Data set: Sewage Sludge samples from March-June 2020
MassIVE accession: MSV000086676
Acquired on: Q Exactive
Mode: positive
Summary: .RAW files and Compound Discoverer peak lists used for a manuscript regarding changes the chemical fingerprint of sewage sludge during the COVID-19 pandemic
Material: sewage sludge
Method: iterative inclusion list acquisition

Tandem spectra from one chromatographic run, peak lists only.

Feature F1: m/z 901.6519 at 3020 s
m/z	abundance
92.011	0.12
307.183	0.06
329.172	0.08
329.789	0.06
339.293	0.07
424.129	0.07
441.296	0.50
455.314	1.00
469.330	0.84
471.333	0.06
483.344	0.54
520.913	0.07
683.271	0.08
724.184	0.07

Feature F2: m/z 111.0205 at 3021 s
m/z	abundance
57.936	0.02
75.900	0.03
78.995	0.07
78.999	0.03
88.005	0.43
92.013	0.03
97.010	1.00
106.015	0.24
111.021	0.10

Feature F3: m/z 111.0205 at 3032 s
m/z	abundance
52.058	0.02
65.959	0.02
75.899	0.03
78.995	0.09
78.999	0.02
88.005	0.47
92.011	0.03
97.010	1.00
106.015	0.24
111.021	0.08

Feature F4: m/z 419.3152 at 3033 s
m/z	abundance
53.003	0.03
57.071	0.61
71.086	1.00
85.102	0.50
99.117	0.01
121.029	0.01
127.148	0.04
149.023	0.78
167.034	0.03
275.165	0.02
293.174	0.01
419.313	0.01

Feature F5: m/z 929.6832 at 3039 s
m/z	abundance
75.898	0.04
75.917	0.03
80.942	0.03
92.010	0.10
154.015	0.03
157.173	0.04
441.300	0.04
442.322	0.04
469.329	0.88
483.346	1.00
483.414	0.03
511.380	0.05
683.272	0.04

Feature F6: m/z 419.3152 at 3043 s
m/z	abundance
53.003	0.03
57.071	0.59
71.086	1.00
85.102	0.51
92.012	0.01
99.117	0.01
113.133	0.01
127.148	0.03
149.023	0.94
167.034	0.04
275.162	0.01
293.174	0.01
419.313	0.01

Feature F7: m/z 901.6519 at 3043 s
m/z	abundance
75.897	0.06
109.864	0.05
157.999	0.04
170.820	0.05
225.022	0.05
236.178	0.05
271.795	0.05
325.709	0.06
441.297	0.46
455.314	0.80
457.836	0.05
469.328	1.00
483.345	0.53
683.273	0.07

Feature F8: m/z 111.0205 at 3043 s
m/z	abundance
51.938	0.02
69.995	0.02
75.958	0.02
78.995	0.04
88.005	0.41
92.013	0.02
97.010	1.00
106.015	0.19
111.021	0.11

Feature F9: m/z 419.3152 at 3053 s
m/z	abundance
53.003	0.03
57.071	0.65
71.086	1.00
85.102	0.48
99.117	0.01
127.148	0.03
149.023	0.87
167.034	0.02
275.164	0.02
293.175	0.01

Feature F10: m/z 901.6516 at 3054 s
m/z	abundance
75.900	0.08
151.894	0.05
170.818	0.06
296.691	0.06
441.297	0.44
455.313	0.99
469.329	1.00
483.345	0.57
653.437	0.06
683.211	0.08
765.035	0.06
887.158	0.09

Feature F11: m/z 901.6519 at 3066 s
m/z	abundance
73.091	0.05
155.889	0.05
308.174	0.06
329.171	0.08
370.828	0.05
441.296	0.36
455.313	0.94
469.328	1.00
469.386	0.04
483.345	0.40
483.927	0.05
510.892	0.05
553.174	0.06
683.303	0.09

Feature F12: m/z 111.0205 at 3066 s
m/z	abundance
55.055	0.02
57.936	0.02
78.995	0.04
78.999	0.02
88.005	0.42
92.010	0.03
97.010	1.00
98.961	0.02
106.015	0.19
111.021	0.10

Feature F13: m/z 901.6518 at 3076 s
m/z	abundance
75.898	0.04
92.009	0.03
100.068	0.03
258.206	0.03
326.216	0.03
441.298	0.17
455.312	0.97
469.328	1.00
469.384	0.03
483.344	0.21
510.901	0.03

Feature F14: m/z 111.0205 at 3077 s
m/z	abundance
78.995	0.04
88.005	0.49
97.010	1.00
106.015	0.19
111.021	0.08

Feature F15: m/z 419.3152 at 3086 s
m/z	abundance
53.003	0.02
57.071	0.51
71.086	0.83
75.900	0.01
85.102	0.42
92.010	0.02
127.148	0.05
149.023	1.00
167.034	0.02
275.164	0.02
293.174	0.01
380.075	0.01
419.317	0.02

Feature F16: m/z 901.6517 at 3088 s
m/z	abundance
168.098	0.02
183.198	0.03
329.173	0.06
427.864	0.03
441.297	0.08
455.313	1.00
455.377	0.04
469.328	1.00
483.345	0.12

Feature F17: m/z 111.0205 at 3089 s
m/z	abundance
56.941	0.02
75.898	0.02
78.995	0.03
78.999	0.03
88.005	0.38
92.009	0.04
92.014	0.04
97.010	1.00
106.015	0.17
111.021	0.10

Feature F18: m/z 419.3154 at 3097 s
m/z	abundance
53.003	0.03
57.071	0.48
71.086	0.70
85.102	0.34
121.028	0.01
127.148	0.02
149.023	1.00
167.034	0.04
275.165	0.02
293.175	0.01

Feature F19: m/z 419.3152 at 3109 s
m/z	abundance
53.003	0.01
57.071	0.40
71.086	0.58
85.102	0.33
92.011	0.01
118.081	0.01
149.023	1.00
167.034	0.02
170.816	0.01
253.154	0.01

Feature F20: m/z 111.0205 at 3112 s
m/z	abundance
57.936	0.01
78.995	0.05
78.999	0.02
88.005	0.41
92.010	0.03
97.010	1.00
106.015	0.21
111.021	0.08

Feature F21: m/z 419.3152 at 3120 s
m/z	abundance
53.003	0.02
57.071	0.42
58.038	0.01
71.086	0.63
75.918	0.02
85.102	0.34
92.010	0.02
112.097	0.01
127.149	0.04
147.974	0.02
149.023	1.00
167.034	0.03
301.792	0.01

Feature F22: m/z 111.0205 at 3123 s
m/z	abundance
77.000	0.01
78.995	0.05
79.000	0.03
88.005	0.41
92.010	0.04
97.010	1.00
98.962	0.01
106.015	0.20
111.021	0.06

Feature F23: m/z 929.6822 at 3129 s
m/z	abundance
75.894	0.05
92.010	0.05
170.811	0.06
209.190	0.04
247.827	0.05
329.171	0.05
363.832	0.05
374.121	0.04
411.330	0.04
455.314	0.12
469.328	0.79
483.344	1.00
497.358	0.07
683.231	0.07

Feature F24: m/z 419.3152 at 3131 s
m/z	abundance
53.003	0.02
57.071	0.36
71.086	0.61
85.102	0.31
96.898	0.02
119.926	0.01
127.148	0.03
131.935	0.01
135.169	0.01
149.023	1.00
157.158	0.01
167.033	0.03

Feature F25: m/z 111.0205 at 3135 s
m/z	abundance
75.956	0.01
77.050	0.02
78.995	0.04
78.999	0.01
88.005	0.43
92.011	0.03
97.010	1.00
106.015	0.20
111.021	0.07

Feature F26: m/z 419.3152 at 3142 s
m/z	abundance
57.071	0.42
71.086	0.68
75.895	0.02
85.102	0.35
92.011	0.04
127.149	0.04
149.023	1.00
167.034	0.04
290.022	0.03

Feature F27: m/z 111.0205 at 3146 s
m/z	abundance
65.888	0.01
78.995	0.03
79.000	0.02
88.005	0.41
92.012	0.03
97.010	1.00
106.015	0.19
111.021	0.07

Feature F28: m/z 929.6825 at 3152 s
m/z	abundance
65.958	0.06
92.011	0.13
190.118	0.07
200.890	0.07
266.116	0.07
455.315	0.11
469.329	1.00
483.344	0.99
497.356	0.09
504.578	0.08
552.769	0.08

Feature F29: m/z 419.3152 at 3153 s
m/z	abundance
57.071	0.42
71.086	0.67
75.898	0.05
85.102	0.35
127.149	0.04
149.023	1.00
167.034	0.03

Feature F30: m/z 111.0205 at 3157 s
m/z	abundance
50.967	0.01
57.936	0.02
78.995	0.06
78.999	0.02
88.005	0.37
92.010	0.04
97.010	1.00
106.015	0.24
111.021	0.08

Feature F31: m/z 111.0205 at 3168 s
m/z	abundance
57.936	0.02
76.985	0.02
78.995	0.05
79.000	0.02
88.005	0.37
92.008	0.02
92.013	0.03
97.010	1.00
106.015	0.21
111.021	0.05

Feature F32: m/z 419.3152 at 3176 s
m/z	abundance
53.003	0.02
53.899	0.02
57.071	0.42
70.049	0.02
71.086	0.60
75.883	0.03
85.102	0.32
92.012	0.04
121.029	0.04
149.023	1.00
152.041	0.03
232.244	0.03

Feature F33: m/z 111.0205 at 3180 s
m/z	abundance
78.995	0.05
78.999	0.02
88.005	0.41
97.010	1.00
98.012	0.02
106.015	0.21
111.021	0.07

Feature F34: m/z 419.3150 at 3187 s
m/z	abundance
53.003	0.03
53.978	0.03
57.071	0.36
71.086	0.53
85.102	0.30
92.011	0.04
149.023	1.00
223.896	0.03
293.177	0.03
295.290	0.03

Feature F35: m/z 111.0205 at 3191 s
m/z	abundance
75.897	0.02
78.995	0.04
78.999	0.03
87.005	0.01
88.005	0.34
92.012	0.02
97.010	1.00
106.015	0.19
111.021	0.05

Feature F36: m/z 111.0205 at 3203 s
m/z	abundance
57.936	0.03
75.897	0.02
78.995	0.05
88.005	0.40
97.010	1.00
103.010	0.03
106.015	0.22
111.021	0.08

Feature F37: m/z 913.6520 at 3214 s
m/z	abundance
85.102	0.07
141.976	0.06
239.155	0.07
329.173	0.15
467.313	1.00
469.328	0.89

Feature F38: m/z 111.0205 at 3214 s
m/z	abundance
78.995	0.05
79.000	0.03
88.005	0.43
92.012	0.05
97.010	1.00
106.015	0.21
111.021	0.11

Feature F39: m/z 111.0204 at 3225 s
m/z	abundance
78.995	0.04
88.005	0.30
92.010	0.05
97.010	1.00
106.015	0.23
111.021	0.11

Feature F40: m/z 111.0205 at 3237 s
m/z	abundance
62.010	0.03
75.895	0.04
78.995	0.07
79.000	0.04
88.005	0.52
97.010	1.00
106.015	0.30
107.891	0.04
111.021	0.08

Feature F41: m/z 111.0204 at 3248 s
m/z	abundance
75.894	0.03
78.995	0.06
88.005	0.37
92.009	0.04
97.010	1.00
106.015	0.20
111.021	0.07

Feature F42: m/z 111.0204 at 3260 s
m/z	abundance
55.074	0.04
65.966	0.04
79.000	0.06
88.005	0.51
92.008	0.04
92.013	0.07
97.010	1.00
106.015	0.14
111.021	0.11

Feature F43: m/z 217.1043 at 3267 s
m/z	abundance
62.987	0.05
82.968	0.06
92.010	0.12
217.104	1.00

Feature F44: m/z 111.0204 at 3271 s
m/z	abundance
69.076	0.04
78.995	0.06
88.005	0.60
92.010	0.06
97.010	1.00
106.015	0.15
111.021	0.08

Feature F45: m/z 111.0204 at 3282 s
m/z	abundance
61.010	0.02
74.101	0.03
75.897	0.03
88.005	0.43
92.012	0.03
97.010	1.00
106.015	0.23
111.021	0.08

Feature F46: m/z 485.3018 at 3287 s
m/z	abundance
84.905	0.08
101.085	0.07
117.843	0.07
132.142	0.08
148.058	0.09
170.807	0.12
485.304	1.00

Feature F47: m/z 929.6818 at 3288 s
m/z	abundance
69.987	0.06
75.958	0.05
84.955	0.05
146.088	0.06
222.262	0.06
269.703	0.07
329.170	0.07
331.832	0.06
429.497	0.07
469.329	0.91
483.344	1.00
683.225	0.11
892.023	0.07

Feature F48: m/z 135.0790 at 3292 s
m/z	abundance
53.027	0.01
56.038	0.02
67.042	0.02
69.022	0.03
83.025	0.03
84.032	0.12
93.045	0.98
94.053	0.95
95.061	0.04
108.069	0.03
109.040	0.02
112.064	0.01
120.056	0.01
135.079	1.00

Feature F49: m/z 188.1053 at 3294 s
m/z	abundance
52.968	0.05
58.050	0.05
65.027	0.27
75.953	0.07
94.858	0.05
106.053	0.21
139.050	0.08
147.067	0.21
147.079	0.54
165.089	0.10
166.114	0.07
188.106	1.00

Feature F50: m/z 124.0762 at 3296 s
m/z	abundance
81.045	0.02
82.053	0.63
83.050	0.15
83.057	1.00

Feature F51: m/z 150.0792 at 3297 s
m/z	abundance
67.030	1.00
68.027	0.12
68.033	0.61
75.894	0.01
85.040	0.02

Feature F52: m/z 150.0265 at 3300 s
m/z	abundance
67.030	1.00
68.027	0.15
68.033	0.63
75.896	0.03
122.032	0.04
150.026	0.21
